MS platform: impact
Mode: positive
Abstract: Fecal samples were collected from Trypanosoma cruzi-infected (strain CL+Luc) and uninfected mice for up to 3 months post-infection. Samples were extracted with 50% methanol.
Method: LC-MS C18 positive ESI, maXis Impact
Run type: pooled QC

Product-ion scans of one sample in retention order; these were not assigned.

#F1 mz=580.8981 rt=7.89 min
Abundant (> 50 %): 554.373 | Less abundant (15–50 %): 115.081, 117.061, 117.098, 131.076, 175.137, 233.180, 331.184, 389.213, 389.252, 447.258, 505.297, 554.876, 563.334, 577.399, 577.900, 579.344

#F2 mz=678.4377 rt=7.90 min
Abundant (> 50 %): 678.437 | Less abundant (15–50 %): 642.932 | Low abundance (≤ 15 %): 117.097, 131.075, 175.140, 642.421, 643.422, 676.412

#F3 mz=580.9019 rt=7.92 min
Abundant (> 50 %): 117.098, 389.216, 554.374 | Less abundant (15–50 %): 117.062, 157.112, 175.139, 186.131, 313.203, 331.211, 389.261, 447.255, 505.296, 506.302, 554.878, 563.333, 577.393, 579.346

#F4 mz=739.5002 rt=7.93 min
Abundant (> 50 %): 737.489, 737.989 | Less abundant (15–50 %): 86.103, 263.145, 459.361 | Low abundance (≤ 15 %): 108.092, 116.077, 117.098, 120.087, 175.140, 233.173, 264.143, 346.283, 364.290, 460.366, 477.375, 505.338, 736.481

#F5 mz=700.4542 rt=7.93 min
Abundant (> 50 %): 700.450 | Low abundance (≤ 15 %): 99.088, 103.043, 115.083, 117.098, 131.076, 175.139, 186.129, 233.179, 244.173, 333.156, 391.199, 664.441, 671.438, 681.403

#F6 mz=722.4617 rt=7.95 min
Abundant (> 50 %): 722.463 | Low abundance (≤ 15 %): 117.098, 131.080, 157.108, 157.129, 175.139, 177.117, 186.132, 233.180, 255.158, 377.187, 378.188, 435.227, 493.269, 551.299, 609.367, 667.397

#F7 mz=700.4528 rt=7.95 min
Abundant (> 50 %): 700.451 | Low abundance (≤ 15 %): 99.084, 117.097, 158.080, 175.138, 186.131, 233.180, 313.200, 331.213, 333.159, 391.196, 447.301, 449.239, 565.326, 623.365, 671.443, 671.940, 681.405

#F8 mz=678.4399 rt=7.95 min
Abundant (> 50 %): 678.437 | Low abundance (≤ 15 %): 81.038, 99.084, 103.047, 117.097, 131.076, 175.139, 186.130, 233.175, 313.207, 347.169, 389.259, 405.211, 463.260, 521.293, 637.378, 649.433, 649.941

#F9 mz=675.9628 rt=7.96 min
Abundant (> 50 %): 87.050, 117.097, 175.137, 233.179, 649.438 | Less abundant (15–50 %): 108.092, 131.077, 133.090, 157.114, 347.171, 389.251, 487.339, 521.286, 579.339, 637.381, 638.372, 649.934, 672.454

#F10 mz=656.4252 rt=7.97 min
Abundant (> 50 %): 656.425 | Low abundance (≤ 15 %): 99.087, 103.046, 115.082, 117.097, 131.074, 175.139, 233.177, 303.146, 313.202, 361.185, 535.309, 593.353, 620.411, 621.421, 627.422, 627.929, 651.389

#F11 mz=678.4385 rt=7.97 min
Abundant (> 50 %): 678.438 | Low abundance (≤ 15 %): 103.045, 117.098, 118.101, 133.093, 157.109, 175.139, 215.150, 233.179, 313.199, 347.167, 389.250, 405.217, 429.289, 447.298, 521.291, 637.387, 649.433

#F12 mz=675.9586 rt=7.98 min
Abundant (> 50 %): 117.097, 175.138 | Less abundant (15–50 %): 99.087, 103.046, 115.081, 157.128, 186.132, 215.149, 233.180, 347.169, 389.255, 405.213, 447.299, 579.338, 637.381, 649.434, 649.938, 672.453

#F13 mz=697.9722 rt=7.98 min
Abundant (> 50 %): 117.096, 694.466 | Less abundant (15–50 %): 103.044, 157.111, 175.138, 233.180, 391.194, 449.232, 507.282, 623.369, 671.447, 681.400, 694.970 | Low abundance (≤ 15 %): 186.129, 333.156, 389.250, 447.306, 695.468

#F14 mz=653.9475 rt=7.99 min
Abundant (> 50 %): 117.098, 175.138 | Less abundant (15–50 %): 103.045, 108.093, 115.082, 157.108, 186.128, 233.181, 361.185, 419.224, 477.274, 535.306, 593.345, 620.418, 627.923, 650.432, 651.396 | Low abundance (≤ 15 %): 313.205

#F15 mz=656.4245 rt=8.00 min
Abundant (> 50 %): 656.424 | Low abundance (≤ 15 %): 99.087, 103.045, 117.097, 175.138, 186.129, 205.115, 233.180, 331.212, 361.183, 389.252, 419.230, 477.270, 535.314, 593.355, 627.427, 627.933, 651.395

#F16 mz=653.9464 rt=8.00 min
Abundant (> 50 %): 117.097, 175.137 | Less abundant (15–50 %): 103.044, 131.078, 157.124, 205.110, 233.181, 361.190, 389.251, 419.227, 429.284, 478.268, 535.312, 593.351, 620.413, 650.431, 650.936, 651.388

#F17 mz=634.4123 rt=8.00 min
Abundant (> 50 %): 634.411 | Low abundance (≤ 15 %): 81.038, 87.050, 103.046, 115.081, 117.097, 118.101, 157.128, 175.139, 234.180, 313.203, 375.202, 433.241, 549.325, 598.395, 605.412, 607.370, 631.407

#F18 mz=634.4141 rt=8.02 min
Abundant (> 50 %): 634.411 | Low abundance (≤ 15 %): 87.051, 99.086, 103.045, 117.096, 157.130, 175.139, 233.181, 313.203, 317.158, 357.192, 375.202, 433.243, 447.303, 491.280, 549.330, 605.417, 607.365

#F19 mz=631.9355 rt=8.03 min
Abundant (> 50 %): 117.097, 175.139, 605.407 | Less abundant (15–50 %): 89.066, 103.045, 115.078, 157.109, 186.130, 233.180, 255.167, 331.212, 375.197, 389.257, 433.237, 491.289, 549.333, 607.365, 629.438

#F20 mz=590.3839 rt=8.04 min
Abundant (> 50 %): 590.387 | Less abundant (15–50 %): 554.376, 554.877 | Low abundance (≤ 15 %): 117.097, 131.083, 157.126, 175.138, 233.177, 313.206, 331.217, 345.198, 389.254, 396.095, 403.235, 411.366, 447.291, 461.272, 555.375

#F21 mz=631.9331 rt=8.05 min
Abundant (> 50 %): 117.098, 175.139, 233.181, 375.203, 433.246, 549.326, 605.405, 607.363, 628.429 | Less abundant (15–50 %): 87.049, 103.046, 157.110, 157.129, 313.205, 331.209, 447.290, 491.283, 605.911

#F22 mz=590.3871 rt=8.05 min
Abundant (> 50 %): 590.386 | Less abundant (15–50 %): 554.375, 554.878 | Low abundance (≤ 15 %): 117.095, 131.077, 175.139, 505.342, 555.388

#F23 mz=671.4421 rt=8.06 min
Abundant (> 50 %): 671.448 | Less abundant (15–50 %): 131.076, 634.411 | Low abundance (≤ 15 %): 87.049, 117.099, 133.094, 175.138, 391.243, 623.401, 634.917, 635.413, 667.926, 668.418, 668.926

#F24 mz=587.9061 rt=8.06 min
Abundant (> 50 %): 554.377, 554.876 | Less abundant (15–50 %): 117.098, 133.095, 447.298, 555.388 | Low abundance (≤ 15 %): 87.050, 131.076, 177.118

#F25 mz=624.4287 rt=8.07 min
Abundant (> 50 %): 622.032 | Less abundant (15–50 %): 540.009 | Low abundance (≤ 15 %): 103.045, 117.098, 161.090, 175.140, 317.165, 343.200, 361.208, 433.244, 455.988, 491.285, 549.324, 590.387, 607.368, 620.896, 621.367, 621.943

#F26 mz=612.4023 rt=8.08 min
Abundant (> 50 %): 612.398 | Low abundance (≤ 15 %): 117.061, 117.096, 131.075, 175.142, 233.177, 261.227, 279.236, 313.199, 389.222, 447.260, 552.052, 583.400, 583.895, 584.406

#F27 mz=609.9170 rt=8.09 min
Abundant (> 50 %): 117.096, 175.139, 583.398 | Less abundant (15–50 %): 87.050, 108.094, 115.079, 117.061, 233.179, 279.238, 331.175, 389.217, 447.264, 505.305, 547.694, 583.897, 606.921, 607.394

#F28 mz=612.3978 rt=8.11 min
Abundant (> 50 %): 612.398 | Low abundance (≤ 15 %): 87.053, 117.061, 117.097, 157.106, 157.128, 175.137, 331.175, 331.213, 335.170, 389.216, 447.264, 505.303, 563.346, 583.391, 583.903, 609.359

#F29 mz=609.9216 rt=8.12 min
Abundant (> 50 %): 117.061, 117.097, 175.135, 583.398 | Less abundant (15–50 %): 115.080, 157.111, 175.102, 186.127, 313.201, 326.218, 389.219, 447.264, 448.263, 545.370, 563.334, 563.372, 583.901, 606.427

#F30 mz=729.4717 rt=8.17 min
Abundant (> 50 %): 729.473 | Low abundance (≤ 15 %): 99.086, 115.081, 117.097, 157.109, 157.129, 175.139, 186.128, 233.179, 313.203, 371.249, 389.251, 391.193, 449.238, 565.323, 623.369, 681.404, 700.467

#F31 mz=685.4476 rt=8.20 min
Abundant (> 50 %): 685.445 | Low abundance (≤ 15 %): 99.087, 103.046, 117.097, 157.108, 175.139, 233.178, 313.206, 361.184, 371.241, 389.252, 419.229, 447.298, 477.266, 535.315, 593.356, 651.405, 656.441

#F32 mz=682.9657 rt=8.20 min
Abundant (> 50 %): 117.097, 175.138 | Less abundant (15–50 %): 103.046, 147.071, 157.108, 157.129, 186.129, 205.110, 233.179, 313.204, 361.190, 389.256, 419.224, 447.299, 477.266, 593.350, 651.396, 679.443

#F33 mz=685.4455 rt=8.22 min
Abundant (> 50 %): 685.444 | Low abundance (≤ 15 %): 103.045, 115.082, 117.097, 157.109, 175.138, 186.129, 313.203, 331.213, 361.186, 389.253, 419.226, 477.268, 505.336, 535.311, 593.352, 651.393, 656.438

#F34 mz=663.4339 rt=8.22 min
Abundant (> 50 %): 663.432 | Low abundance (≤ 15 %): 99.086, 103.045, 117.097, 157.110, 175.138, 233.180, 313.206, 317.163, 375.203, 389.260, 433.244, 491.287, 505.346, 549.325, 607.366, 634.422, 660.453

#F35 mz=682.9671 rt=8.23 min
Abundant (> 50 %): 117.097, 175.138, 361.188, 679.459, 679.961 | Less abundant (15–50 %): 87.051, 103.045, 115.082, 157.126, 233.176, 313.201, 389.256, 419.224, 447.293, 477.273, 535.310, 593.355, 651.401

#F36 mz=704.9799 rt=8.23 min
Abundant (> 50 %): 701.471 | Less abundant (15–50 %): 117.097, 423.326, 700.969, 701.970, 702.472 | Low abundance (≤ 15 %): 99.086, 103.045, 157.108, 175.136, 215.170, 233.182, 313.205, 331.216, 389.252, 579.343, 701.394, 702.429

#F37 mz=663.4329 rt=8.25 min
Abundant (> 50 %): 663.432 | Low abundance (≤ 15 %): 81.037, 103.046, 117.097, 175.138, 179.103, 186.129, 233.178, 313.203, 317.158, 375.202, 389.254, 433.245, 491.292, 549.332, 607.368, 634.425, 661.458

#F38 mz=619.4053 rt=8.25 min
Abundant (> 50 %): 583.397, 619.408 | Less abundant (15–50 %): 131.077, 583.894 | Low abundance (≤ 15 %): 87.053, 117.095, 157.130, 175.138, 331.209, 389.248, 403.234, 477.992, 519.311, 540.006, 558.018, 584.398, 584.888, 616.064

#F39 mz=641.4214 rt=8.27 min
Abundant (> 50 %): 641.419 | Low abundance (≤ 15 %): 108.092, 117.061, 117.097, 175.139, 186.128, 233.181, 331.179, 389.237, 446.285, 447.276, 505.326, 563.356, 581.728, 612.412, 612.918, 621.400

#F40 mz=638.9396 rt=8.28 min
Abundant (> 50 %): 117.097, 157.129, 175.136, 291.221, 447.262, 563.369, 581.389, 612.417 | Less abundant (15–50 %): 313.204, 389.216, 505.302, 525.179, 581.260, 581.730, 612.920, 621.389, 635.417, 637.425

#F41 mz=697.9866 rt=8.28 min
Abundant (> 50 %): 117.098, 131.077, 175.137, 659.287, 663.433, 695.426 | Less abundant (15–50 %): 449.270, 461.298, 696.434

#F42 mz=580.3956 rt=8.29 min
Abundant (> 50 %): 117.096, 133.091, 175.136, 331.212, 389.255, 447.298 | Less abundant (15–50 %): 157.130, 233.176, 448.296, 455.272, 481.264, 505.340, 563.393

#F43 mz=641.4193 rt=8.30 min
Abundant (> 50 %): 641.419 | Low abundance (≤ 15 %): 99.086, 117.059, 117.096, 157.108, 175.140, 233.180, 255.160, 313.201, 331.212, 389.217, 447.263, 505.338, 563.347, 582.248, 612.422, 612.915, 621.384

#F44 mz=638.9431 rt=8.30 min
Abundant (> 50 %): 117.098, 175.137, 581.244 | Less abundant (15–50 %): 87.050, 99.086, 233.178, 337.027, 389.221, 389.251, 393.090, 447.257, 447.293, 525.178, 582.244, 612.414, 621.387, 635.420, 637.310

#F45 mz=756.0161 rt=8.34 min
Abundant (> 50 %): 117.097, 175.138 | Less abundant (15–50 %): 99.087, 103.044, 157.108, 157.128, 158.082, 186.131, 233.180, 313.200, 389.255, 447.294, 507.279, 623.356, 681.407, 711.957, 739.444, 752.507

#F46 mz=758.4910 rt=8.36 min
Abundant (> 50 %): 758.491 | Low abundance (≤ 15 %): 103.045, 117.098, 157.109, 157.126, 158.081, 175.139, 186.128, 233.178, 244.169, 313.201, 389.251, 391.196, 447.300, 565.324, 623.367, 681.399, 739.445

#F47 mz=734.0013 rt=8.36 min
Abundant (> 50 %): 117.097, 175.138 | Less abundant (15–50 %): 99.087, 103.043, 115.081, 157.128, 186.129, 233.179, 291.222, 347.172, 371.243, 389.247, 405.210, 447.296, 505.341, 637.383, 695.426, 730.486

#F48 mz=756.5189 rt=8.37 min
Abundant (> 50 %): 117.097, 175.139 | Less abundant (15–50 %): 103.045, 115.082, 157.109, 186.129, 233.178, 313.203, 389.257, 447.303, 449.236, 507.277, 565.316, 623.364, 681.402, 711.955, 739.452, 753.006

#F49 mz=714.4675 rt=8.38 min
Abundant (> 50 %): 714.467 | Low abundance (≤ 15 %): 99.086, 103.046, 117.097, 157.109, 172.097, 175.138, 205.110, 233.178, 313.201, 389.254, 419.227, 447.296, 477.272, 535.309, 593.361, 651.390, 709.438

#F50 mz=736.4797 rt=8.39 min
Abundant (> 50 %): 736.480 | Low abundance (≤ 15 %): 87.050, 99.087, 115.080, 117.097, 157.126, 175.137, 186.129, 233.178, 255.162, 313.203, 331.213, 389.255, 447.293, 505.334, 563.374, 579.337, 695.416

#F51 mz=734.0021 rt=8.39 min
Abundant (> 50 %): 117.095, 175.137, 730.488 | Less abundant (15–50 %): 103.045, 115.081, 157.127, 186.128, 215.150, 233.179, 291.221, 389.249, 405.212, 447.297, 463.254, 505.336, 579.337, 695.417, 730.988

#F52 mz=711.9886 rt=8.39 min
Abundant (> 50 %): 117.097, 175.138 | Less abundant (15–50 %): 103.046, 115.081, 157.109, 157.130, 205.112, 233.180, 313.204, 389.255, 419.229, 477.270, 535.310, 563.380, 593.360, 651.394, 708.994, 709.439

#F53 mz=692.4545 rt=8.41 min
Abundant (> 50 %): 692.454 | Low abundance (≤ 15 %): 103.046, 117.097, 157.109, 157.128, 175.136, 186.129, 233.182, 375.205, 389.256, 433.244, 447.298, 491.289, 549.329, 607.369, 663.449, 665.415, 689.441

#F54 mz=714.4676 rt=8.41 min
Abundant (> 50 %): 714.466 | Low abundance (≤ 15 %): 99.086, 103.045, 117.097, 157.108, 175.139, 186.130, 233.176, 331.213, 389.254, 419.232, 447.297, 477.268, 505.337, 535.311, 593.362, 651.400, 709.441

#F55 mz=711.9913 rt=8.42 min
Abundant (> 50 %): 103.046, 117.097, 175.137, 186.129, 419.228, 535.312, 708.482, 709.111, 709.444 | Less abundant (15–50 %): 99.086, 233.179, 361.188, 447.293, 477.263, 593.354, 651.392, 708.986, 710.440

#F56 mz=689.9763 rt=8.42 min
Abundant (> 50 %): 117.098, 175.138, 233.179, 491.285 | Less abundant (15–50 %): 99.088, 103.045, 157.108, 157.128, 186.128, 317.165, 389.258, 433.242, 447.289, 549.319, 607.370, 663.456, 665.416, 686.460

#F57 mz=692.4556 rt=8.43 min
Abundant (> 50 %): 692.455 | Low abundance (≤ 15 %): 99.087, 103.045, 115.081, 117.097, 157.109, 157.130, 175.139, 186.129, 313.201, 375.203, 389.254, 447.296, 491.285, 549.324, 607.366, 608.367, 665.409

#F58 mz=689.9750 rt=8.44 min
Abundant (> 50 %): 115.082, 117.097, 157.126, 175.137, 233.178, 433.243, 607.374, 663.453, 686.473 | Less abundant (15–50 %): 103.046, 186.129, 313.201, 375.209, 389.259, 447.298, 549.322, 630.086, 665.405

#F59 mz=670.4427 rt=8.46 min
Abundant (> 50 %): 670.440 | Low abundance (≤ 15 %): 99.087, 115.080, 117.060, 117.097, 157.111, 157.127, 175.136, 233.181, 331.210, 389.222, 389.256, 447.256, 505.300, 563.348, 621.382, 641.435, 641.943

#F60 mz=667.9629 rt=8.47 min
Abundant (> 50 %): 117.096, 175.137, 233.177, 641.437, 664.766 | Less abundant (15–50 %): 115.082, 117.060, 157.108, 157.128, 175.103, 186.127, 389.219, 389.257, 447.291, 505.310, 563.335, 665.102, 665.444
